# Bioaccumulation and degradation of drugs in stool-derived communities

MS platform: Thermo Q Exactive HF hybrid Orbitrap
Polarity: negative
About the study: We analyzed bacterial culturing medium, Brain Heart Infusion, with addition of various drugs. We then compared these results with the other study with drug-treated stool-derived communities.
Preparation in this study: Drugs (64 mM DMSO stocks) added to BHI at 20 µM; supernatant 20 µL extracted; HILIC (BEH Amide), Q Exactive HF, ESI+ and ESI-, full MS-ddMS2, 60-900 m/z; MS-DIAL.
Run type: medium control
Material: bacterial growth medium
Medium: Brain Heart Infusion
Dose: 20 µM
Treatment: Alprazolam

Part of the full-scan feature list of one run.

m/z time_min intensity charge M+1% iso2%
60.474 0.70 1.4e5 - - -
264.019 0.70 1.3e5 - - -
231.943 0.70 1.3e5 - - -
316.102 0.70 1.3e5 - - -
60.475 0.70 1.3e5 - - -
195.906 0.70 1.4e6 - - -
124.040 0.70 1.3e6 - - -
186.897 0.70 3.0e5 - - -
240.902 0.70 2.5e5 - - -
163.928 0.70 1.7e5 - - -
368.146 0.70 1.7e5 - - -
149.027 0.71 9.4e5 - - -
351.918 0.71 1.9e5 - - -
274.093 0.71 1.7e5 - - -
272.076 0.71 1.4e5 - - -
364.137 0.71 1.3e5 - - -
111.961 0.71 1.3e5 - - -
264.088 0.72 5.2e5 1 17 -
320.110 0.72 4.4e5 - - -
337.993 0.72 4.3e5 - - -
221.078 0.72 3.9e5 - - -
103.919 0.72 2.8e5 - - -
388.136 0.72 2.7e5 - - -
162.939 0.72 2.5e5 - - -
290.009 0.72 1.8e5 - - -
149.912 0.72 1.6e5 - - -
140.017 0.72 1.4e5 - - -
239.067 0.72 1.1e6 1 11 -
349.116 0.72 3.2e5 - - -
167.931 0.72 1.9e5 - - -
293.097 0.72 1.7e5 - - -
241.834 0.72 1.4e5 - - -
230.103 0.73 1.4e6 1 12 -
101.024 0.73 1.2e6 - - -
128.017 0.73 8.1e5 - - -
272.093 0.73 3.3e5 - - -
171.946 0.73 2.2e5 - - -
243.060 0.73 1.9e5 - - -
255.062 0.73 1.9e5 - - -
63.992 0.73 1.7e5 - - -
197.093 0.73 1.7e5 - - -
253.047 0.73 1.7e5 - - -
352.118 0.73 1.7e5 - - -
360.141 0.73 1.3e5 - - -
187.042 0.74 1.2e6 - - -
188.949 0.74 9.6e5 - - -
265.104 0.74 8.8e5 1 12 -
190.050 0.74 6.0e5 - - -
168.041 0.74 5.6e5 - - -
157.011 0.74 4.4e5 - - -
153.019 0.74 4.0e5 - - -
209.066 0.74 3.8e5 - - -
269.078 0.74 3.6e5 - - -
209.004 0.74 2.7e5 - - -
186.045 0.74 2.7e5 - - -
112.040 0.74 2.3e5 - - -
227.140 0.74 2.0e5 - - -
256.065 0.74 1.9e5 - - -
174.001 0.74 1.6e5 - - -
232.975 0.74 1.5e5 - - -
375.189 0.75 7.3e5 1 19 -
216.056 0.75 3.9e5 - - -
411.131 0.75 3.2e5 1 28 -
405.199 0.75 2.6e5 - - -
144.959 0.75 2.5e5 - - -
278.068 0.75 2.5e5 - - -
291.200 0.75 2.2e5 - - -
362.157 0.75 2.1e5 - - -
362.993 0.75 2.1e5 - - -
102.055 0.75 1.9e5 - - -
349.902 0.75 1.7e5 - - -
417.199 0.75 1.7e5 - - -
100.076 0.75 1.5e5 - - -
175.061 0.75 7.1e5 - - -
320.074 0.75 2.9e5 - - -
306.095 0.75 1.7e5 - - -
299.089 0.75 1.4e5 - - -
227.997 0.75 1.4e5 - - -
218.013 0.76 1.1e6 - - -
268.060 0.76 4.4e5 - - -
184.097 0.76 4.2e5 - - -
292.115 0.76 3.1e5 - - -
246.078 0.76 3.0e5 - - -
179.001 0.76 2.8e5 - - -
170.045 0.76 2.6e5 - - -
159.007 0.76 2.4e5 - - -
280.130 0.76 2.1e5 - - -
254.013 0.76 1.7e5 - - -
305.216 0.76 1.4e5 - - -
299.161 0.76 1.4e5 - - -
94.994 0.77 9.9e5 - - -
71.013 0.77 5.9e5 - - -
246.067 0.77 5.4e5 - - -
175.097 0.77 5.0e5 - - -
87.008 0.77 4.3e5 - - -
155.011 0.77 3.5e5 - - -
286.120 0.77 3.1e5 - - -
152.035 0.77 2.8e5 - - -
190.018 0.77 2.5e5 - - -
277.184 0.77 2.5e5 - - -
